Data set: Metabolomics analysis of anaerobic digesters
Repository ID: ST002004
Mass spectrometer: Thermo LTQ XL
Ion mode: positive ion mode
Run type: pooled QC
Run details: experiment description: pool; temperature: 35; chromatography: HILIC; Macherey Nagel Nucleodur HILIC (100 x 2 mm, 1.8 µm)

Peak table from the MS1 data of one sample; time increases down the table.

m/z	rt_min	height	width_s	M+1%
359.228	9.20	1.9e4	24	-
286.097	9.20	1.5e4	10	-
697.898	9.20	1.4e4	19	-
306.264	9.20	1.3e4	13	-
269.101	9.20	1.3e4	11	-
60.349	9.20	1.0e4	53	-
639.855	9.20	9.5e3	6	-
286.094	9.20	8.4e3	6	-
112.895	9.22	1.7e4	34	-
664.335	9.22	1.6e4	9	-
290.171	9.22	1.2e4	40	-
223.107	9.22	1.1e4	11	-
294.929	9.22	1.0e4	31	-
665.419	9.23	1.7e4	31	-
676.385	9.23	1.2e4	20	-
324.061	9.23	1.2e4	21	-
196.952	9.25	7.3e4	38	-
184.045	9.25	9.7e3	30	-
256.939	9.26	2.5e4	12	-
217.004	9.26	1.8e4	16	-
124.086	9.26	1.6e4	37	-
336.253	9.26	1.0e4	19	-
455.347	9.28	1.2e4	53	-
665.921	9.29	1.3e4	21	-
317.218	9.29	1.1e4	16	-
237.090	9.29	1.0e4	17	-
199.039	9.31	2.9e4	71	-
288.117	9.31	2.7e4	23	-
379.136	9.31	2.5e4	11	-
675.884	9.31	1.3e4	30	-
345.213	9.31	1.0e4	21	-
194.672	9.31	9.1e3	19	-
286.183	9.31	8.6e3	16	-
179.048	9.32	8.9e4	14	-
330.042	9.32	2.5e4	21	-
297.991	9.32	1.7e4	39	-
182.031	9.32	8.7e3	13	-
414.322	9.32	7.7e3	11	-
324.992	9.34	2.1e4	10	-
246.144	9.34	1.4e4	13	-
